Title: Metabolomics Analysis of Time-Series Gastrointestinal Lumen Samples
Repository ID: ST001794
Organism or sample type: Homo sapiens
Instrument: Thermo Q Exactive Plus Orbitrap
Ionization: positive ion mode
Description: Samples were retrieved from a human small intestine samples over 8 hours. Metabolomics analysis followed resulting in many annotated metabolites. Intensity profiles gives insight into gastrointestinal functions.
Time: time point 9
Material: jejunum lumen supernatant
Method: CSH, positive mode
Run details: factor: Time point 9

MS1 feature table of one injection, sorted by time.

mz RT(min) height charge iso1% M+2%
780.5567 4.64 1.8e5 1 39 -
214.0642 4.64 1.6e5 - - -
217.1058 4.64 1.5e5 - - -
734.5803 4.64 1.4e5 1 31 -
214.1194 4.65 1.1e5 - - -
139.1236 4.66 6.4e5 - - -
239.2257 4.66 1.3e5 - - -
804.5503 4.66 1.0e5 - - -
561.3970 4.68 2.3e5 1 31 -
755.5593 4.68 1.5e5 - - -
368.3903 4.69 1.4e5 - - -
414.8700 4.69 1.2e5 - - -
410.8579 4.70 1.1e5 - - -
717.5940 4.70 5.5e5 1 42 8
198.1776 4.70 3.0e5 - - -
398.8992 4.71 1.4e5 - - -
214.0345 4.72 6.4e5 - - -
214.1131 4.72 1.5e5 - - -
978.7641 4.72 1.5e5 1 64 -
159.0273 4.72 1.1e5 - - -
198.1813 4.73 3.0e5 - - -
984.7230 4.73 1.3e5 - - -
220.0519 4.73 1.2e5 - - -
481.3469 4.73 1.1e5 - - -
135.1021 4.73 6.4e5 - - -
131.1629 4.73 5.2e5 - - -
598.8508 4.73 1.1e5 - - -
614.4115 4.73 1.1e5 - - -
214.0714 4.74 3.0e5 - - -
237.0775 4.74 1.2e5 - - -
124.0875 4.74 1.1e5 - - -
512.5060 4.75 5.9e5 1 39 -
214.1451 4.75 5.5e5 - - -
214.0310 4.76 5.2e5 - - -
540.8917 4.76 2.2e5 - - -
225.2102 4.76 2.1e5 - - -
983.7213 4.76 1.7e5 - - -
782.5727 4.76 1.5e5 1 60 -
788.6315 4.77 5.8e5 1 58 -
142.0044 4.77 3.2e5 - - -
278.8945 4.78 2.0e5 - - -
180.1603 4.78 1.3e5 - - -
409.3846 4.79 1.6e5 1 27 -
530.8629 4.79 1.1e5 - - -
214.1165 4.79 1.4e5 - - -
465.3518 4.80 1.3e5 - - -
778.5386 4.81 1.0e5 - - -
449.3772 4.82 2.7e5 1 43 -
164.1370 4.82 1.6e5 - - -
158.0353 4.82 1.2e5 - - -
196.1622 4.83 1.2e5 - - -
334.2368 4.83 1.1e5 - - -
703.5780 4.83 6.3e5 1 38 7
420.8867 4.83 2.7e5 - - -
476.2675 4.83 1.8e5 - - -
215.1059 4.83 1.0e5 - - -
524.8460 4.83 1.0e5 - - -
725.5596 4.83 1.0e5 - - -
196.1600 4.84 1.5e5 - - -
196.1808 4.86 1.6e5 - - -
198.1968 4.86 1.3e5 - - -
138.1283 4.86 1.3e5 - - -
210.0593 4.86 1.2e5 - - -
141.1393 4.86 1.0e5 - - -
216.9236 4.86 4.3e5 - - -
178.1346 4.86 1.1e5 - - -
198.1785 4.88 2.3e5 - - -
315.2115 4.88 1.5e5 - - -
397.3805 4.88 1.2e5 - - -
828.5554 4.89 1.8e5 1 53 -
159.0272 4.89 1.3e5 - - -
383.3648 4.89 1.1e5 - - -
931.5321 4.89 1.6e5 - - -
278.2492 4.89 1.2e5 - - -
142.0044 4.90 3.9e5 - - -
236.1685 4.91 3.8e5 - - -
776.5840 4.91 1.8e5 - - -
230.1413 4.91 1.0e5 - - -
214.1481 4.92 6.3e5 - - -
338.3431 4.92 5.3e5 1 24 -
909.5500 4.92 5.1e5 1 56 -
603.5373 4.92 4.0e5 1 49 -
282.2804 4.92 4.0e5 1 17 -
880.5950 4.92 3.8e5 1 48 -
536.5060 4.92 2.2e5 1 48 -
755.5601 4.92 2.2e5 - - -
214.0679 4.92 2.0e5 - - -
399.3631 4.92 1.5e5 - - -
1080.6791 4.92 1.5e5 3 110 -
728.5237 4.92 1.3e5 - - -
554.5168 4.92 1.3e5 - - -
832.5889 4.93 2.4e5 1 53 -
140.0688 4.93 2.4e5 - - -
465.3788 4.93 2.2e5 - - -
359.3284 4.93 1.8e5 - - -
863.5679 4.93 1.6e5 1 56 -
549.3974 4.93 1.3e5 - - -
450.3599 4.93 1.3e5 - - -
294.2442 4.93 1.2e5 - - -
386.3804 4.93 1.2e5 - - -
885.5501 4.93 1.2e5 - - -
291.2443 4.93 1.0e5 - - -
395.3689 4.93 3.2e5 1 29 -
241.1746 4.93 2.2e5 - - -
196.2201 4.93 1.0e5 - - -
214.0306 4.94 5.0e5 - - -
218.9207 4.95 1.9e5 - - -
150.0273 4.95 1.8e5 - - -
734.5631 4.95 1.7e5 - - -
214.0647 4.95 1.5e5 - - -
366.3746 4.95 1.2e5 - - -
211.1944 4.95 1.1e5 - - -
158.0352 4.95 1.1e5 - - -
448.3522 4.95 1.1e5 - - -
196.1805 4.96 1.6e5 - - -
198.1783 4.97 2.2e5 - - -
214.1167 4.97 1.7e5 - - -
128.9540 4.97 1.1e5 - - -
422.3283 4.97 1.1e5 - - -
480.3976 4.98 2.7e5 - - -
415.2743 4.98 2.0e5 - - -
494.4132 4.98 1.9e5 - - -
336.2523 4.98 1.5e5 - - -
469.3309 4.98 1.2e5 - - -
243.9427 4.98 1.1e5 - - -
159.0273 4.98 1.1e5 - - -
381.2998 4.98 1.0e5 - - -
754.5380 4.98 1.0e5 - - -
304.2622 4.98 1.0e5 - - -
556.8629 4.98 1.0e5 - - -
472.9041 4.99 2.4e5 - - -
430.2454 4.99 1.5e5 - - -
258.1509 4.99 1.3e5 - - -
237.0774 4.99 1.2e5 - - -
158.0198 4.99 1.0e5 - - -
252.0467 5.00 1.3e5 - - -
198.1967 5.00 1.3e5 - - -
214.0335 5.00 6.4e5 - - -
535.4380 5.01 3.0e5 1 44 -
1215.7746 5.01 2.1e5 1 67 -
557.4201 5.01 1.4e5 - - -
1231.7470 5.01 1.3e5 1 78 -
379.3560 5.01 1.1e5 - - -
580.4962 5.02 2.0e5 1 49 -
196.1622 5.02 1.3e5 - - -
198.1965 5.03 1.4e5 - - -
505.4474 5.03 3.9e5 1 40 -
510.4903 5.03 3.2e5 1 35 -
532.4724 5.04 4.3e5 1 29 -
705.5933 5.04 1.4e5 1 25 -
196.1599 5.04 1.4e5 - - -
214.1478 5.05 6.7e5 - - -
214.0369 5.05 3.5e5 - - -
214.1131 5.05 2.4e5 - - -
214.0644 5.05 1.9e5 - - -
196.2219 5.05 1.0e5 - - -
429.2419 5.06 5.1e5 - - -
463.4277 5.06 4.4e5 1 33 -
505.4741 5.06 1.7e5 - - -
492.4792 5.06 1.4e5 - - -
440.3519 5.07 1.3e5 - - -
519.4909 5.07 1.2e5 - - -
808.5895 5.07 3.3e5 1 62 -
722.5573 5.07 1.4e5 - - -
214.1504 5.08 5.2e5 - - -
196.1810 5.08 1.8e5 - - -
158.0353 5.08 1.3e5 - - -
214.1096 5.09 2.8e5 - - -
449.3395 5.10 2.0e5 - - -
214.0679 5.10 1.8e5 - - -
138.1283 5.11 1.2e5 - - -
865.5235 5.11 1.6e5 - - -
416.3752 5.11 1.2e5 - - -
442.4060 5.11 1.0e5 - - -
797.5345 5.12 3.4e5 1 68 -
801.5466 5.12 1.6e5 - - -
720.5579 5.12 1.5e5 - - -
838.5484 5.12 1.3e5 - - -
179.4000 5.13 7.0e5 2 12 -
184.0742 5.13 6.1e5 - - -
875.5512 5.13 5.2e5 1 44 -
1434.1792 5.13 4.7e5 1 91 37
179.6457 5.13 4.5e5 - - -
1131.8636 5.13 4.3e5 2 107 -
841.5573 5.13 3.2e5 - - -
179.6508 5.13 3.1e5 - - -
804.5539 5.13 2.7e5 2 60 -
1166.3588 5.13 2.7e5 - - -
184.8904 5.13 2.5e5 - - -
943.5387 5.13 2.4e5 - - -
803.0498 5.13 2.1e5 2 79 -
1497.1379 5.13 1.9e5 1 80 -
876.0534 5.13 1.9e5 2 119 -
1456.6617 5.13 1.9e5 - - -
761.0686 5.13 1.8e5 - - -
848.5426 5.13 1.8e5 1 75 -
836.5426 5.13 1.8e5 2 68 -
1524.1482 5.13 1.7e5 1 128 -
760.0652 5.13 1.7e5 - - -
184.8956 5.13 1.7e5 - - -
1118.8608 5.13 1.7e5 - - -
1126.8482 5.13 1.7e5 2 117 -
770.5612 5.13 1.6e5 2 88 -
1166.8598 5.13 1.4e5 - - -
179.8969 5.13 1.1e5 - - -
185.1417 5.13 1.0e5 - - -
773.5697 5.14 5.5e5 2 100 -
808.0650 5.14 4.9e5 1 22 -
769.0569 5.14 2.3e5 2 102 -
214.1130 5.14 1.8e5 - - -
1162.3457 5.14 1.6e5 - - -
775.6462 5.14 1.5e5 - - -
717.2578 5.14 1.2e5 - - -
736.5667 5.14 1.7e5 2 98 -
1200.3526 5.14 1.6e5 - - -
125.0003 5.14 1.1e5 - - -
802.5497 5.15 2.5e5 - - -
225.1970 5.15 2.2e5 - - -
717.9422 5.15 2.1e5 - - -
1165.8572 5.15 1.5e5 - - -
1128.3513 5.15 1.3e5 - - -
770.0565 5.15 1.2e5 - - -
768.5558 5.16 2.9e5 - - -
623.3885 5.16 2.6e5 - - -
774.5722 5.16 2.5e5 - - -
304.1795 5.16 2.1e5 - - -
809.5692 5.16 1.8e5 - - -
870.5371 5.16 1.5e5 - - -
425.3796 5.16 1.3e5 - - -
842.0595 5.17 2.4e5 - - -
724.5090 5.17 2.1e5 - - -
214.0681 5.17 1.8e5 - - -
799.5344 5.17 1.7e5 - - -
766.5554 5.17 1.6e5 - - -
196.1800 5.17 1.6e5 - - -
199.1835 5.17 1.1e5 - - -
449.3394 5.19 2.7e5 - - -
436.3289 5.19 1.8e5 - - -
214.0363 5.20 4.4e5 - - -
720.5572 5.21 1.6e5 - - -
196.1621 5.21 1.4e5 - - -
131.1629 5.21 6.4e5 - - -
196.1196 5.21 1.2e5 - - -
422.3284 5.21 1.2e5 - - -
339.3470 5.21 1.1e5 - - -
130.1617 5.22 1.5e5 - - -
198.1956 5.22 1.2e5 - - -
164.1370 5.22 1.0e5 - - -
214.0642 5.24 1.5e5 - - -
214.1200 5.24 1.1e5 - - -
218.1523 5.24 1.1e5 - - -
708.5145 5.24 5.2e5 1 56 18
607.3939 5.24 3.0e5 1 39 -
694.4990 5.25 5.3e5 1 42 16
652.4522 5.25 4.3e5 1 46 -
586.4409 5.25 2.9e5 1 39 -
687.5617 5.25 2.6e5 1 37 -
673.5462 5.25 2.4e5 1 60 -
631.4994 5.25 2.3e5 1 52 -
629.3756 5.25 2.2e5 1 40 -
415.2741 5.25 2.0e5 - - -
318.2418 5.25 2.0e5 - - -
214.1130 5.25 1.9e5 - - -
509.5063 5.25 1.3e5 1 32 -
122.0969 5.25 1.1e5 - - -
215.1059 5.25 1.0e5 - - -
214.0364 5.26 4.9e5 - - -
624.4204 5.26 2.0e5 1 39 -
746.5720 5.28 2.3e5 1 65 -
608.8793 5.28 1.6e5 - - -
214.1162 5.29 1.4e5 - - -
806.5707 5.30 3.0e5 - - -
874.5577 5.30 1.2e5 - - -
302.1418 5.30 1.2e5 - - -
214.9575 5.31 1.6e5 - - -
135.1021 5.32 6.0e5 - - -
142.0044 5.32 3.5e5 - - -
218.9207 5.32 1.6e5 - - -
445.3694 5.32 1.3e5 - - -
534.8747 5.32 1.3e5 - - -
429.3741 5.33 1.1e5 - - -
452.3642 5.33 1.7e5 - - -
198.1968 5.33 1.5e5 - - -
320.2574 5.34 2.7e5 1 15 -
151.0972 5.34 2.2e5 - - -
410.8579 5.34 1.2e5 - - -
214.1450 5.35 5.0e5 - - -
466.8870 5.35 1.7e5 - - -
252.0467 5.35 1.4e5 - - -
258.1509 5.35 1.3e5 - - -
211.1945 5.35 1.1e5 - - -
158.0200 5.36 1.0e5 - - -
135.1021 5.36 6.5e5 - - -
546.4879 5.36 1.9e5 1 39 -
214.0679 5.36 1.5e5 - - -
422.8836 5.37 1.1e5 - - -
429.2418 5.38 6.0e5 1 29 -
362.9278 5.38 5.0e5 - - -
540.8916 5.38 2.2e5 - - -
803.5464 5.38 1.5e5 1 59 -
356.9108 5.39 2.7e5 - - -
352.8991 5.39 2.7e5 - - -
196.1811 5.39 1.8e5 - - -
524.5060 5.39 1.5e5 3 60 -
396.4216 5.41 1.4e5 - - -
139.1235 5.42 6.2e5 - - -
288.9232 5.42 5.3e5 - - -
768.5944 5.42 1.9e5 1 53 -
278.8945 5.42 1.8e5 - - -
216.9236 5.43 5.2e5 - - -
865.5843 5.43 3.0e5 1 57 -
158.9647 5.43 2.8e5 - - -
810.6048 5.43 2.8e5 1 41 -
225.2102 5.43 2.6e5 - - -
772.5883 5.43 2.5e5 1 29 -
488.8745 5.43 1.7e5 - - -
180.1602 5.43 1.3e5 - - -
217.1058 5.43 1.1e5 - - -
656.5277 5.43 1.1e5 - - -
661.4825 5.43 1.0e5 - - -
882.6113 5.44 5.8e5 1 61 15
140.0688 5.44 1.9e5 - - -
887.5656 5.44 1.7e5 1 58 -
279.2333 5.44 1.6e5 - - -
794.6088 5.44 1.5e5 - - -
336.2522 5.44 1.5e5 - - -
239.2257 5.44 1.4e5 - - -
213.2289 5.44 1.1e5 - - -
698.5748 5.45 2.5e5 - - -
138.1283 5.45 1.3e5 - - -
598.8504 5.45 1.2e5 - - -
414.8701 5.45 1.1e5 - - -
237.0775 5.45 1.0e5 - - -
346.8823 5.46 1.3e5 - - -
140.9979 5.46 1.0e5 - - -
472.9040 5.46 2.9e5 - - -
430.9155 5.47 5.2e5 - - -
731.6090 5.47 3.4e5 1 49 -
420.8867 5.47 3.0e5 - - -
220.9352 5.47 2.6e5 - - -
294.9402 5.47 2.3e5 - - -
860.6649 5.47 2.2e5 1 66 -
676.5539 5.47 2.0e5 - - -
786.6483 5.47 1.9e5 - - -
424.8984 5.47 1.7e5 - - -
196.1809 5.47 1.6e5 - - -
398.8992 5.47 1.6e5 - - -
520.4384 5.47 1.5e5 1 43 -
699.5779 5.47 1.4e5 - - -
530.8627 5.48 1.0e5 - - -
354.8959 5.48 1.0e5 - - -
197.1682 5.49 1.1e5 - - -
297.2633 5.50 1.5e5 - - -
542.5440 5.50 1.1e5 - - -
214.0320 5.51 7.1e5 - - -
142.0044 5.51 3.8e5 - - -
548.4698 5.51 1.2e5 - - -
187.1270 5.51 1.1e5 - - -
209.2022 5.51 1.1e5 - - -
341.3179 5.52 2.7e5 - - -
864.5074 5.52 2.4e5 - - -
422.3282 5.52 1.5e5 - - -
198.1964 5.52 1.3e5 - - -
260.1523 5.52 1.0e5 - - -
343.3333 5.53 3.4e5 1 16 -
465.3787 5.53 3.2e5 - - -
198.1775 5.53 3.1e5 1 17 -
756.5546 5.53 3.0e5 1 45 -
192.1396 5.53 2.7e5 - - -
795.5861 5.53 2.5e5 - - -
1568.0386 5.53 2.5e5 1 133 38
214.0677 5.53 2.1e5 - - -
810.6037 5.53 2.0e5 - - -
834.6041 5.53 1.9e5 - - -
450.3596 5.53 1.9e5 - - -
180.1026 5.53 1.5e5 - - -
853.4749 5.53 1.4e5 - - -
281.2683 5.53 1.4e5 - - -
383.3649 5.53 1.3e5 - - -
932.4946 5.53 1.2e5 - - -
401.3752 5.53 1.2e5 - - -
357.3129 5.53 1.2e5 - - -
196.2197 5.53 1.0e5 - - -
296.2598 5.53 6.9e5 - - -
1524.0788 5.53 5.9e5 1 82 48
214.1447 5.53 5.9e5 - - -
1546.0586 5.53 3.5e5 1 102 -
144.8815 5.53 3.3e5 - - -
718.5970 5.53 3.3e5 - - -
1192.8083 5.53 2.8e5 1 80 -
327.2909 5.53 2.2e5 - - -
1220.8350 5.53 2.2e5 - - -
1181.7805 5.53 2.1e5 2 104 -
1519.1209 5.53 1.8e5 1 118 -
494.4132 5.53 1.8e5 - - -
298.2753 5.53 1.7e5 - - -
294.2441 5.53 1.7e5 - - -
824.6410 5.53 1.7e5 1 67 -
789.5019 5.53 1.7e5 1 41 -
315.2114 5.53 1.6e5 - - -
